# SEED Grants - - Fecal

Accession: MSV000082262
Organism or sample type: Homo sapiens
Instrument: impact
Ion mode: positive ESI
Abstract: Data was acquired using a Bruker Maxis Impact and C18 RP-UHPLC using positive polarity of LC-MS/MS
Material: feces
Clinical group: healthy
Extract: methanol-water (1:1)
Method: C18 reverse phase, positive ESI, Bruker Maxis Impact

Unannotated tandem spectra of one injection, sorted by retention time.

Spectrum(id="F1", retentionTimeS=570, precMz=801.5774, peak_list=[(117.0926,56),(175.1345,31),(226.9538,100),(380.2533,44),(389.2579,37),(409.2717,45),(438.2918,75),(438.7941,55),(467.3183,77),(467.8189,46),(496.3401,99),(496.8452,39),(505.3409,40),(525.3572,56),(525.8622,33),(554.3834,53),(554.8782,40),(583.4015,70),(612.4197,36),(679.4655,34),(737.5139,47),(801.5656,39)])

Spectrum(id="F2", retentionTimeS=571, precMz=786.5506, peak_list=[(117.0919,1),(157.1261,1),(175.1348,1),(186.1271,1),(215.1498,1),(226.9543,1),(313.2034,1),(389.2583,1),(447.2975,2),(505.3386,1),(563.3851,1),(621.4251,1),(679.4642,1),(717.5070,1),(718.5178,1),(737.5112,1),(783.5574,1),(783.8865,1),(784.2198,1),(786.5511,100)])

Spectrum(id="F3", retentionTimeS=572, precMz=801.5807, peak_list=[(117.0930,57),(186.1311,41),(226.9535,100),(362.9313,39),(380.2485,43),(409.2690,51),(409.7722,39),(438.2970,68),(438.7978,49),(447.2961,42),(467.3178,80),(467.8152,50),(496.3362,82),(496.8433,58),(505.3409,49),(525.3578,53),(554.3770,66),(583.3935,45),(612.4221,34),(679.4738,38),(737.5138,39),(795.5506,48)])

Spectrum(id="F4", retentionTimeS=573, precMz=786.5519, peak_list=[(117.0925,1),(157.1049,1),(175.1373,1),(186.1280,1),(233.1768,1),(389.2559,1),(447.2989,1),(505.3423,1),(563.3857,1),(621.4272,1),(679.4708,1),(717.5117,1),(737.5134,1),(786.5504,100)])

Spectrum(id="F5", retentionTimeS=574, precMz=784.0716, peak_list=[(115.0785,26),(117.0933,77),(157.1068,43),(175.1356,54),(186.1259,34),(215.1499,23),(226.9541,36),(233.1796,28),(313.2019,23),(389.2562,59),(447.2945,100),(448.3043,20),(505.3409,85),(506.3485,30),(563.3813,69),(564.3903,21),(621.4285,70),(622.4291,26),(679.4672,63),(680.4657,24),(717.5102,45),(737.5089,46)])

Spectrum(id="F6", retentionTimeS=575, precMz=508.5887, peak_list=[(90.9794,2),(184.8913,2),(490.4457,9),(491.4469,1),(505.3701,2),(506.3611,1),(506.4001,2),(506.4490,2),(506.5680,3),(508.5893,100)])

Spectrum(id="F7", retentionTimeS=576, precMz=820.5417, peak_list=[(226.9550,7),(785.5523,3),(786.5512,100),(787.0535,93),(787.5553,58),(788.0568,17),(788.5540,6),(802.8943,16),(803.2320,9),(803.5696,9)])

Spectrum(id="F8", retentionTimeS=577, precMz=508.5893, peak_list=[(90.9767,2),(256.2997,2),(490.4532,11),(491.4489,4),(506.4104,2),(506.4526,2),(506.5762,2),(508.5878,100)])

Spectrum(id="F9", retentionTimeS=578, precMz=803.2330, peak_list=[(117.0912,2),(226.9545,4),(389.2563,1),(409.2732,2),(438.2928,3),(438.7945,2),(447.2984,1),(467.3142,4),(467.8164,2),(496.3373,3),(496.8346,2),(525.3586,2),(525.8626,2),(554.3827,2),(554.8808,2),(563.3781,1),(583.4033,2),(612.4268,1),(737.5114,2),(795.5610,1),(801.5495,1),(803.2324,100)])

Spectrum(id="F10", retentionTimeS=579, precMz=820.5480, peak_list=[(158.9692,7),(226.9546,13),(352.8983,4),(751.5263,4),(785.5396,4),(786.0420,7),(786.5482,100),(786.9735,6),(787.0497,83),(787.5530,51),(788.0571,19),(788.5600,6),(802.9001,30),(803.2330,36),(803.5668,19),(803.8992,8),(804.2352,4),(816.5771,13),(817.0772,14),(817.5688,4)])

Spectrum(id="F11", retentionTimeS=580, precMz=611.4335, peak_list=[(158.9670,6),(173.1558,3),(184.8916,3),(200.9550,11),(216.9290,2),(226.9565,4),(252.8791,6),(282.2822,7),(299.3062,2),(310.3201,3),(337.1076,2),(607.9170,9),(608.1744,29),(608.4234,26),(608.5056,4),(608.6783,10),(608.7562,2),(608.9312,4),(609.4413,3),(609.4963,4),(609.7411,3),(611.4331,100)])

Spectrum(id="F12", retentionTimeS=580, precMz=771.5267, peak_list=[(117.0894,2),(158.9667,7),(175.1326,3),(216.9250,2),(226.9546,37),(265.9659,4),(294.9429,2),(362.9302,7),(389.2507,2),(430.9179,5),(447.2965,3),(505.3375,2),(563.3810,3),(621.4296,3),(725.5075,5),(725.8402,3),(726.1724,3),(737.5103,2),(745.5480,2),(768.8664,2),(769.5391,4),(771.5275,100)])

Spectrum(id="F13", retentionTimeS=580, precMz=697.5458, peak_list=[(158.9679,5),(201.1651,1),(216.9309,2),(218.9232,2),(226.9544,19),(321.2439,12),(322.2446,2),(323.2614,23),(324.2641,3),(362.9341,2),(397.2772,22),(398.2784,6),(414.3064,3),(677.5223,2),(694.4886,3),(695.5319,38),(697.5470,100)])

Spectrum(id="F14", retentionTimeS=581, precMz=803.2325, peak_list=[(117.0916,1),(157.1059,1),(226.9545,4),(313.2064,1),(380.2514,1),(409.2721,2),(438.2955,3),(438.7958,1),(447.2998,2),(467.3147,3),(467.8217,2),(496.3368,3),(505.3418,1),(525.3625,2),(525.8571,1),(554.3829,2),(583.3987,2),(679.4683,2),(737.5081,1),(771.5323,1),(795.5538,1),(803.2341,100)])

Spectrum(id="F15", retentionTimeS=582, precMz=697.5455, peak_list=[(90.9790,3),(158.9676,7),(218.9227,3),(226.9533,16),(321.2457,18),(322.2488,2),(323.2611,23),(324.2618,8),(397.2779,27),(398.2837,7),(399.2838,2),(414.3030,3),(673.7749,2),(694.5056,3),(694.5466,3),(695.5306,46),(695.6339,2),(695.9821,2),(697.5464,100)])

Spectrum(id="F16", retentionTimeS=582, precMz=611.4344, peak_list=[(158.9650,4),(184.8912,3),(200.9542,17),(226.9541,3),(252.8761,3),(282.2849,6),(299.3104,4),(310.3196,9),(327.3433,5),(336.9277,3),(565.5710,5),(566.5727,3),(607.9180,12),(608.1691,20),(608.4225,32),(608.5094,8),(608.6743,13),(608.9333,6),(609.4168,4),(609.4921,4),(611.4342,100)])

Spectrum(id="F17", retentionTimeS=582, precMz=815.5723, peak_list=[(117.0923,1),(157.1068,1),(175.1349,1),(186.1275,1),(200.9558,1),(207.9994,1),(216.9220,1),(226.9552,2),(389.2505,1),(447.2978,1),(505.3388,2),(563.3889,1),(621.4286,2),(679.4709,2),(737.5095,1),(786.5504,1),(787.0377,1),(795.5472,1),(812.2275,1),(812.5667,1),(812.8990,1),(815.5729,100)])

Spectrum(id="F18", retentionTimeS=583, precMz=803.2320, peak_list=[(99.0826,1),(157.1064,1),(175.1358,1),(226.9550,4),(389.2560,2),(409.2744,2),(438.2946,2),(447.2982,2),(467.3163,2),(467.8175,1),(496.3347,2),(496.8376,1),(505.3439,2),(525.3589,2),(554.3793,2),(563.3827,2),(583.4022,2),(583.9034,1),(679.4666,2),(737.5110,2),(795.5566,2),(803.2324,100)])

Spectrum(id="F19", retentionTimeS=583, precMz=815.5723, peak_list=[(117.0907,1),(157.1048,1),(175.1358,1),(186.1271,1),(226.9550,1),(233.1786,1),(389.2546,1),(447.3016,1),(505.3414,1),(563.3857,1),(621.4255,1),(679.4691,1),(737.5082,1),(795.5440,1),(812.5566,1),(815.5724,100)])

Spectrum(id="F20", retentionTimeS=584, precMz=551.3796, peak_list=[(90.9782,3),(104.9977,3),(142.9400,6),(217.0822,3),(265.9653,3),(435.2548,4),(487.3365,3),(548.4949,3),(549.4143,4),(551.3790,100)])

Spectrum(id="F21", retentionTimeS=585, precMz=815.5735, peak_list=[(117.0927,1),(157.1074,1),(175.1360,1),(233.1779,1),(389.2564,1),(447.2986,2),(505.3435,1),(506.3423,1),(563.3846,1),(621.4243,1),(679.4716,1),(737.5145,1),(795.5516,1),(815.5728,100)])

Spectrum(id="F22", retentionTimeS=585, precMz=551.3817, peak_list=[(142.9404,4),(216.9189,1),(389.2578,2),(409.2757,2),(548.3592,2),(548.3947,2),(549.4762,1),(551.3778,100)])

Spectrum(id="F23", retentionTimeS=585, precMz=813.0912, peak_list=[(117.0921,69),(157.1050,31),(157.1253,31),(175.1351,59),(186.1245,39),(215.1467,30),(226.9540,39),(233.1784,57),(273.1916,31),(313.2029,30),(331.2130,32),(389.2549,80),(447.3004,83),(505.3417,95),(506.3470,35),(563.3856,87),(621.4245,100),(622.4306,37),(679.4720,91),(680.4741,33),(737.5131,53),(795.5524,41)])

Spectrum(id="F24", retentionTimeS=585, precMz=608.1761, peak_list=[(129.9888,14),(158.9668,12),(200.9549,36),(226.9530,21),(252.8880,7),(265.9642,18),(281.3018,6),(282.2759,6),(310.3197,9),(321.1694,5),(327.3476,6),(565.5701,6),(590.4962,5),(605.4237,24),(605.5089,9),(605.7430,28),(606.0739,9),(606.4088,9),(606.4520,9),(606.4909,9),(608.1739,100)])

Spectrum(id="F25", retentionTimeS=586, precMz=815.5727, peak_list=[(117.0920,1),(175.1357,1),(186.1283,1),(233.1762,1),(389.2556,1),(447.2979,1),(505.3441,1),(563.3857,1),(621.4247,1),(679.4672,1),(737.5143,1),(815.5724,100)])

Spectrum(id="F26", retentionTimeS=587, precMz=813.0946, peak_list=[(99.0825,19),(117.0925,58),(157.1054,36),(157.1238,23),(175.1355,51),(186.1269,57),(226.9556,29),(233.1785,45),(313.2031,27),(331.2184,31),(371.2454,23),(389.2549,71),(447.2984,73),(505.3434,79),(563.3847,86),(564.3864,24),(621.4243,100),(679.4683,67),(680.4706,29),(737.5086,66),(738.5149,19),(795.5499,34)])

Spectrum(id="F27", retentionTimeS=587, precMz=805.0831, peak_list=[(226.9560,4),(389.2570,4),(447.2959,4),(505.3409,3),(563.3837,3),(621.4217,3),(802.8990,75),(803.2334,100),(803.5681,76)])

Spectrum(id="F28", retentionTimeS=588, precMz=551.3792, peak_list=[(142.9409,3),(158.9670,1),(331.2127,1),(389.2516,1),(435.2561,1),(447.3038,1),(548.6277,1),(549.3674,1),(549.4127,1),(551.3788,100)])

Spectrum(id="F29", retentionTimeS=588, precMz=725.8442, peak_list=[(186.1323,2),(216.9211,3),(226.9521,5),(252.8790,2),(320.8691,4),(388.8530,2),(438.2967,3),(438.7949,3),(467.3158,2),(496.3361,2),(563.3719,2),(679.4609,2),(722.1487,2),(722.4894,4),(722.5361,3),(722.8259,3),(723.1678,2),(723.4877,4),(723.5516,2),(724.1393,2),(725.8434,100)])

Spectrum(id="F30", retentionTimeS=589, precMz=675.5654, peak_list=[(135.1196,5),(147.1192,4),(149.1355,5),(161.1367,3),(163.1487,3),(175.1513,4),(181.1250,4),(221.1547,4),(247.1715,5),(247.2473,4),(261.1891,4),(265.2563,7),(275.2053,4),(283.2668,8),(311.2771,6),(339.2719,11),(340.2791,3),(357.2841,100),(358.2870,27)])

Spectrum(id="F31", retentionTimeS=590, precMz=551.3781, peak_list=[(90.9795,1),(142.9386,3),(389.2570,1),(438.2942,1),(447.3007,1),(505.3508,1),(548.4519,1),(549.4113,1),(549.4833,1),(551.3781,100)])

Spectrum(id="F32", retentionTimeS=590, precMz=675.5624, peak_list=[(135.1187,5),(149.1335,5),(163.1498,4),(195.1411,4),(215.1837,5),(221.1562,4),(226.9535,3),(247.1724,5),(247.2437,5),(261.1872,5),(265.2579,7),(283.2668,7),(311.2798,6),(321.2627,5),(339.2721,11),(340.2761,3),(357.2837,100),(358.2872,29)])

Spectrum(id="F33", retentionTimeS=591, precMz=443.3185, peak_list=[(104.9935,100),(315.1016,10),(383.2921,21)])

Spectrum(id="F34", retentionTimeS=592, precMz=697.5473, peak_list=[(226.9550,5),(321.2449,27),(322.2504,5),(695.5302,100),(697.5470,22)])

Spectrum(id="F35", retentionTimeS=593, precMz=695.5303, peak_list=[(216.9246,2),(226.9557,4),(321.2430,26),(322.2487,6),(352.9015,1),(357.2867,1),(625.4282,2),(692.8045,3),(693.1428,3),(693.4778,3),(693.8077,1),(695.5306,100)])

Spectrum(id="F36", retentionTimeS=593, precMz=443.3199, peak_list=[(104.9944,100),(129.9846,18),(184.8909,18),(315.1039,23),(441.3312,26)])

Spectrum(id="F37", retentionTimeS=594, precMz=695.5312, peak_list=[(90.9772,2),(158.9669,4),(216.9251,2),(218.9223,1),(226.9549,10),(264.2751,2),(321.2437,26),(322.2502,6),(323.2504,2),(352.9003,1),(397.2780,1),(469.3336,2),(625.4280,3),(626.4273,2),(629.4431,1),(691.9867,2),(692.4805,3),(692.5554,1),(692.7996,2),(693.1374,2),(693.4786,4),(695.5310,100)])

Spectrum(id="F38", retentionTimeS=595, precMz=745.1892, peak_list=[(186.1292,2),(216.9222,2),(226.9544,2),(265.9680,3),(409.2720,3),(438.2975,3),(467.3176,3),(525.3529,2),(554.3829,2),(725.5110,3),(725.8420,4),(726.1820,2),(737.5106,2),(738.5090,2),(741.5165,2),(741.5831,2),(741.8343,3),(742.1743,3),(742.5161,3),(743.2791,2),(743.5132,2),(745.1899,100)])

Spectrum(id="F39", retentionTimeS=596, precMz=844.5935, peak_list=[(117.0930,2),(157.1056,1),(175.1368,1),(186.1274,1),(226.9554,1),(389.2576,1),(447.3012,1),(505.3425,1),(506.3557,1),(563.3896,1),(621.4291,2),(679.4685,1),(737.5161,1),(795.5403,1),(802.9010,1),(803.2302,1),(803.5570,1),(841.5934,2),(841.9282,3),(842.2629,2),(842.6010,1),(844.5933,100)])

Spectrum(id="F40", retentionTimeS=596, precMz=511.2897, peak_list=[(142.9403,46),(490.4478,18),(491.4498,6),(508.4579,10),(508.5884,100),(509.4681,7),(509.5925,43)])

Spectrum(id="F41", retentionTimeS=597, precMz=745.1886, peak_list=[(175.1336,2),(186.1245,2),(200.9537,2),(226.9556,4),(262.2583,3),(265.9648,4),(380.2451,2),(409.2751,2),(438.3012,3),(467.3149,3),(496.3389,3),(525.3586,2),(621.4335,2),(679.4752,2),(725.5115,2),(725.8400,2),(737.5215,2),(741.4978,2),(741.8338,2),(742.1647,2),(743.5236,2),(745.1884,100)])

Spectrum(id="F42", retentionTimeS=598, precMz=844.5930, peak_list=[(117.0936,1),(157.1066,1),(175.1338,1),(186.1268,1),(226.9563,1),(389.2559,1),(447.2978,1),(505.3425,1),(563.3847,1),(621.4257,1),(679.4680,1),(737.5082,1),(795.5524,1),(841.5908,1),(841.9255,1),(842.2550,1),(842.5986,1),(844.5927,100)])

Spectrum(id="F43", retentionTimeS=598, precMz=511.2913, peak_list=[(107.9676,4),(142.9402,46),(158.9663,4),(184.8926,3),(270.3188,3),(490.4479,21),(491.4525,9),(508.4555,15),(508.5879,100),(509.4644,10),(509.5917,51)])

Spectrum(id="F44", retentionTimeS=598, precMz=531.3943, peak_list=[(90.9775,8),(129.9878,3),(158.9658,17),(184.8897,4),(226.9538,12),(529.3771,3),(529.4148,3),(529.4720,4),(531.3928,100)])

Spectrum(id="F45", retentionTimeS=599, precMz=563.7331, peak_list=[(90.9777,18),(117.0940,14),(158.9666,74),(175.1362,6),(184.8905,7),(226.9544,100),(233.1767,8),(331.2135,8),(351.2318,6),(371.2462,8),(380.2564,9),(380.7581,7),(389.2535,19),(409.2816,9),(409.7729,6),(438.2950,8),(438.7912,6),(447.2969,23),(448.2988,7),(505.3420,11),(561.3716,11),(561.4111,23)])

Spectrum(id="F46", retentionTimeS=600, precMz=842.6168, peak_list=[(99.0807,29),(117.0921,67),(157.1075,56),(175.1355,63),(186.1268,47),(215.1455,36),(226.9545,100),(233.1765,28),(362.9317,34),(389.2539,50),(447.2977,92),(505.3421,96),(506.3447,28),(563.3852,84),(564.3872,38),(621.4256,88),(622.4304,25),(679.4678,84),(737.5080,88),(795.5500,68),(796.5606,28),(822.5798,27)])

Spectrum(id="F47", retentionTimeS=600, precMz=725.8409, peak_list=[(129.9904,5),(158.9655,9),(216.9263,16),(226.9558,22),(252.8801,10),(320.8666,8),(563.3872,5),(702.8126,8),(722.4955,14),(723.2332,5),(723.5045,11),(723.8030,8),(724.1221,5),(725.8391,100)])

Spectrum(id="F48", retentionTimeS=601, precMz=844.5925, peak_list=[(117.0925,1),(175.1343,1),(186.1273,1),(389.2564,1),(447.2983,1),(505.3390,1),(563.3865,1),(621.4266,1),(679.4705,1),(737.5073,1),(795.5521,1),(841.5861,1),(841.9243,1),(844.5932,100)])

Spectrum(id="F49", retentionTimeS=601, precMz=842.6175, peak_list=[(99.0821,32),(117.0927,60),(157.1064,30),(157.1258,38),(175.1352,62),(186.1256,44),(226.9550,100),(233.1783,30),(313.2047,23),(362.9281,34),(389.2564,66),(447.2981,75),(448.3017,24),(505.3433,72),(563.3838,96),(564.3895,22),(621.4218,81),(622.4293,23),(679.4668,68),(680.4736,37),(737.5110,59),(795.5500,39)])

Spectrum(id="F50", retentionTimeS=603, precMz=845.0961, peak_list=[(117.0928,1),(175.1345,1),(389.2564,1),(447.2945,1),(505.3417,1),(563.3829,1),(621.4254,1),(679.4743,1),(737.5114,1),(841.9271,1),(843.5864,2),(845.0945,100)])

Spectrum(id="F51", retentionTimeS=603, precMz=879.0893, peak_list=[(226.9545,7),(844.5946,100),(845.0952,84),(845.5981,47),(846.0986,17),(846.5988,7)])

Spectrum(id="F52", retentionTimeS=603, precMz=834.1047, peak_list=[(117.0934,20),(157.1065,19),(157.1258,19),(175.1366,25),(186.1252,16),(226.9548,100),(233.1777,14),(313.2050,16),(331.2118,13),(362.9315,28),(389.2576,35),(430.9191,29),(447.2972,36),(505.3337,23),(563.3879,36),(564.3874,14),(621.4199,21),(679.4647,30),(737.5057,29),(830.0750,42),(830.5699,82),(831.0744,40)])

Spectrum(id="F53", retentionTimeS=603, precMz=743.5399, peak_list=[(117.0923,28),(200.9561,31),(226.9538,100),(265.9649,95),(351.2294,29),(371.2505,35),(380.2468,52),(389.2507,39),(409.2719,50),(438.2950,75),(438.7887,38),(447.3007,39),(467.3178,67),(496.3314,44),(525.3638,44),(525.8633,36),(563.3839,45),(621.4265,44),(679.4726,51),(737.5012,37),(741.5010,72),(741.8354,51)])

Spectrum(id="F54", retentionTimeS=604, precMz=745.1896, peak_list=[(117.0920,1),(186.1293,1),(226.9545,2),(265.9684,2),(351.2269,1),(389.2545,2),(409.7736,1),(438.2926,3),(447.2975,1),(467.3134,3),(496.3327,2),(525.3583,2),(525.8594,1),(679.4749,1),(737.5110,1),(738.5154,1),(741.5031,1),(741.8320,2),(742.5208,3),(743.0263,1),(743.5084,1),(745.1897,100)])

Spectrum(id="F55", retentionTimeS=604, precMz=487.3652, peak_list=[(80.9472,3),(90.9789,7),(158.9650,11),(216.9279,7),(226.9546,6),(485.3539,6),(487.3665,100)])

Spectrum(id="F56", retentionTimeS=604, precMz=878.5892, peak_list=[(158.9651,4),(226.9571,7),(265.9673,7),(844.4935,3),(844.5931,100),(845.0950,92),(845.5941,50),(846.0963,27),(846.5982,9),(874.6097,7),(875.1074,7)])

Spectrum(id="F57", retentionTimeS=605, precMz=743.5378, peak_list=[(157.1251,35),(200.9550,44),(226.9543,85),(233.1780,37),(265.9691,100),(342.2276,35),(351.2260,36),(380.2527,65),(389.2555,43),(409.2730,50),(438.2928,78),(447.2900,44),(467.3170,85),(467.8122,43),(525.3564,47),(554.3840,60),(563.3880,50),(621.4296,58),(737.5098,41),(738.5203,35),(741.5233,36),(741.8446,52)])

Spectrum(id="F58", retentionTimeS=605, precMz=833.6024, peak_list=[(117.0935,8),(157.1065,5),(158.9658,4),(175.1367,6),(226.9543,30),(265.9666,7),(362.9291,10),(389.2531,7),(430.9197,6),(447.2978,10),(505.3384,7),(563.3801,5),(621.4271,7),(622.4343,5),(679.4742,5),(795.5522,5),(829.5715,23),(830.0717,100),(830.4623,5),(830.5739,56),(831.0703,20),(831.5812,8)])

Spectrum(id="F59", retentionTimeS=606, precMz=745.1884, peak_list=[(164.9234,1),(226.9542,2),(265.9661,1),(380.2518,2),(409.2735,2),(438.2935,2),(447.3001,2),(467.3155,2),(496.3353,1),(496.8425,1),(505.3410,1),(525.3585,2),(525.8617,1),(554.3812,1),(679.4711,1),(725.8452,1),(737.5081,1),(738.5233,1),(742.5225,2),(743.0177,1),(743.5189,1),(745.1891,100)])

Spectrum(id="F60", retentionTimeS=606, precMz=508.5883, peak_list=[(142.9407,33),(270.3162,2),(490.3995,2),(490.4461,10),(491.4417,4),(506.4681,9),(506.5738,5),(508.5877,100)])
